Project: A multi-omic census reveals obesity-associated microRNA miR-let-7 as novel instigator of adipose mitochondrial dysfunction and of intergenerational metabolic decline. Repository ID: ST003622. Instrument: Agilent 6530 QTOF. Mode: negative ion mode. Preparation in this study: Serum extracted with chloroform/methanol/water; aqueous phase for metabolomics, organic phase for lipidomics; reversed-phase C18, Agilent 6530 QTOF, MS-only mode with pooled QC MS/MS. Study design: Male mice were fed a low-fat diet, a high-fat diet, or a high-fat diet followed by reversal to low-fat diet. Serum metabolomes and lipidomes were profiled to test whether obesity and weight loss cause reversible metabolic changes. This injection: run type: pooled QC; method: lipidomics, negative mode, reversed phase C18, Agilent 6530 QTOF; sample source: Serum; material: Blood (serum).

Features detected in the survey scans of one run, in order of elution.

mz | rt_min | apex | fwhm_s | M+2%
181.072 | 6.82 | 1.1e3 | 9 | -
376.101 | 6.82 | 1.1e3 | 14 | -
824.661 | 6.82 | 1.8e3 | 7 | -
217.122 | 6.82 | 1.1e3 | 5 | -
155.001 | 6.82 | 1.1e3 | 14 | -
499.171 | 6.83 | 1.2e3 | 43 | -
812.579 | 6.83 | 1.1e3 | 7 | -
283.033 | 6.83 | 9.6e2 | 2 | -
134.046 | 6.83 | 9.2e2 | 5 | -
676.587 | 6.83 | 1.7e3 | 7 | -
422.132 | 6.83 | 1.4e3 | 4 | -
638.573 | 6.83 | 1.1e3 | 7 | -
113.073 | 6.84 | 1.5e3 | 10 | -
489.280 | 6.84 | 1.3e3 | 45 | -
287.994 | 6.84 | 9.8e2 | 2 | -
306.028 | 6.86 | 1.5e3 | 7 | -
623.571 | 6.86 | 1.4e3 | 6 | -
396.393 | 6.86 | 1.3e3 | 12 | -
113.989 | 6.86 | 1.0e3 | 39 | -
276.992 | 6.86 | 1.6e3 | 49 | -
309.173 | 6.86 | 1.1e3 | 5 | -
477.391 | 6.86 | 9.6e2 | 13 | -
908.647 | 6.86 | 9.9e2 | 3 | -
847.678 | 6.87 | 1.0e3 | 3 | -
113.072 | 6.88 | 1.5e3 | 5 | -
860.680 | 6.88 | 1.1e3 | 2 | -
300.009 | 6.88 | 1.1e3 | 20 | -
695.539 | 6.88 | 1.4e3 | 9 | -
337.232 | 6.88 | 9.8e2 | 15 | -
279.232 | 6.89 | 1.5e3 | 32 | -
421.156 | 6.89 | 1.2e3 | 25 | -
353.204 | 6.89 | 1.0e3 | 45 | -
277.184 | 6.90 | 1.4e3 | 23 | -
209.005 | 6.90 | 1.3e3 | 43 | -
101.002 | 6.90 | 1.2e3 | 15 | -
389.290 | 6.90 | 1.1e3 | 47 | -
291.199 | 6.91 | 1.4e3 | 11 | -
269.088 | 6.91 | 1.0e3 | 15 | -
696.605 | 6.92 | 1.2e3 | 5 | -
253.033 | 6.92 | 9.5e2 | 5 | -
